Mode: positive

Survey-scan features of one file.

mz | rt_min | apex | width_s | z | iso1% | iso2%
186.960 | 7.01 | 3.8e1 | 10 | - | - | -
114.975 | 7.03 | 1.2e1 | 2 | - | - | -
169.983 | 7.04 | 1.3e1 | 3 | - | - | -
143.050 | 7.04 | 5.7e0 | 3 | - | - | -
711.357 | 7.06 | 1.4e1 | 4 | - | - | -
303.890 | 7.06 | 6.1e0 | 4 | - | - | -
145.962 | 7.07 | 1.0e1 | 3 | - | - | -
171.993 | 7.07 | 9.8e0 | 4 | - | - | -
102.019 | 7.07 | 9.1e0 | 10 | - | - | -
374.294 | 7.08 | 8.1e0 | 3 | - | - | -
165.986 | 7.08 | 7.1e0 | 3 | - | - | -
149.135 | 7.09 | 2.0e1 | 4 | - | - | -
497.150 | 7.09 | 3.3e1 | 4 | - | - | -
159.972 | 7.09 | 1.4e1 | 4 | - | - | -
311.240 | 7.09 | 5.1e0 | 7 | - | - | -
710.374 | 7.10 | 3.1e1 | 6 | - | - | -
201.009 | 7.10 | 2.3e1 | 3 | - | - | -
111.981 | 7.10 | 2.1e1 | 3 | - | - | -
159.123 | 7.10 | 1.3e1 | 5 | - | - | -
101.509 | 7.10 | 6.1e0 | 8 | - | - | -
186.960 | 7.11 | 2.8e1 | 3 | - | - | -
112.965 | 7.12 | 8.1e0 | 4 | - | - | -
383.158 | 7.13 | 2.6e1 | 3 | - | - | -
159.965 | 7.14 | 1.1e1 | 7 | - | - | -
155.003 | 7.15 | 3.4e1 | 13 | - | - | -
158.003 | 7.15 | 1.8e1 | 7 | - | - | -
187.963 | 7.16 | 6.1e0 | 6 | - | - | -
128.957 | 7.17 | 4.8e1 | 5 | - | - | -
201.011 | 7.17 | 3.6e1 | 4 | - | - | -
111.522 | 7.17 | 1.3e1 | 9 | - | - | -
102.036 | 7.18 | 6.4e0 | 6 | - | - | -
141.001 | 7.18 | 6.1e0 | 5 | - | - | -
143.960 | 7.19 | 1.2e1 | 7 | - | - | -
112.019 | 7.20 | 2.8e1 | 4 | - | - | -
102.094 | 7.20 | 2.3e1 | 10 | - | - | -
235.172 | 7.20 | 1.3e1 | 4 | - | - | -
102.024 | 7.20 | 1.1e1 | 4 | - | - | -
133.104 | 7.20 | 8.1e0 | 10 | - | - | -
182.989 | 7.20 | 2.3e1 | 6 | - | - | -
163.045 | 7.21 | 1.1e1 | 9 | - | - | -
383.154 | 7.22 | 4.1e1 | 6 | - | - | -
115.969 | 7.22 | 2.0e1 | 10 | - | - | -
713.388 | 7.22 | 1.1e1 | 4 | - | - | -
137.995 | 7.22 | 6.1e0 | 4 | - | - | -
360.286 | 7.23 | 1.6e1 | 5 | - | - | -
311.230 | 7.23 | 8.1e0 | 5 | - | - | -
276.211 | 7.24 | 4.7e1 | 4 | - | - | -
711.378 | 7.24 | 3.1e1 | 5 | - | - | -
183.997 | 7.24 | 5.1e0 | 4 | - | - | -
365.140 | 7.25 | 3.0e1 | 3 | - | - | -
110.017 | 7.25 | 1.9e1 | 4 | - | - | -
159.119 | 7.25 | 1.2e1 | 3 | - | - | -
110.518 | 7.25 | 5.1e0 | 6 | - | - | -
352.230 | 7.26 | 2.1e1 | 6 | - | - | -
135.120 | 7.26 | 1.0e1 | 3 | - | - | -
100.509 | 7.26 | 2.1e1 | 5 | - | - | -
111.525 | 7.26 | 8.1e0 | 5 | - | - | -
139.990 | 7.27 | 1.4e1 | 3 | - | - | -
102.016 | 7.28 | 1.0e1 | 5 | - | - | -
140.999 | 7.28 | 7.1e0 | 3 | - | - | -
100.013 | 7.28 | 6.0e0 | 3 | - | - | -
102.092 | 7.29 | 1.8e1 | 3 | - | - | -
115.966 | 7.30 | 1.6e1 | 7 | - | - | -
114.072 | 7.31 | 6.1e0 | 4 | - | - | -
100.512 | 7.32 | 1.7e1 | 5 | - | - | -
199.993 | 7.32 | 6.1e0 | 3 | - | - | -
137.994 | 7.33 | 8.6e0 | 4 | - | - | -
124.955 | 7.33 | 7.1e0 | 6 | - | - | -
159.969 | 7.34 | 1.4e1 | 8 | - | - | -
100.018 | 7.34 | 6.1e0 | 5 | - | - | -
528.163 | 7.35 | 1.5e1 | 8 | - | - | -
112.020 | 7.37 | 3.9e1 | 4 | - | - | -
130.011 | 7.37 | 1.0e1 | 3 | - | - | -
143.046 | 7.37 | 7.1e0 | 5 | - | - | -
527.156 | 7.38 | 4.4e1 | 5 | - | - | -
139.992 | 7.38 | 2.0e1 | 6 | - | - | -
100.507 | 7.38 | 1.9e1 | 5 | - | - | -
111.522 | 7.38 | 1.2e1 | 6 | - | - | -
111.986 | 7.39 | 2.6e1 | 13 | - | - | -
169.982 | 7.40 | 1.1e1 | 5 | - | - | -
226.175 | 7.41 | 7.7e0 | 5 | - | - | -
100.010 | 7.41 | 6.1e0 | 5 | - | - | -
182.984 | 7.42 | 2.1e1 | 4 | - | - | -
114.971 | 7.42 | 1.1e1 | 5 | - | - | -
149.955 | 7.42 | 8.5e0 | 5 | - | - | -
156.969 | 7.43 | 1.3e1 | 5 | - | - | -
115.970 | 7.44 | 1.3e1 | 2 | - | - | -
143.037 | 7.44 | 6.2e0 | 4 | - | - | -
102.012 | 7.45 | 1.0e1 | 3 | - | - | -
128.952 | 7.47 | 4.3e1 | 11 | - | - | -
171.995 | 7.47 | 1.7e1 | 4 | - | - | -
140.953 | 7.47 | 6.1e0 | 7 | - | - | -
100.510 | 7.48 | 1.9e1 | 5 | - | - | -
186.958 | 7.48 | 3.8e1 | 7 | - | - | -
149.135 | 7.48 | 1.6e1 | 2 | - | - | -
159.122 | 7.48 | 9.1e0 | 7 | - | - | -
177.131 | 7.49 | 1.2e1 | 6 | - | - | -
308.102 | 7.49 | 8.1e0 | 4 | - | - | -
128.957 | 7.50 | 4.9e1 | 7 | - | - | -
201.011 | 7.50 | 2.2e1 | 13 | - | - | -
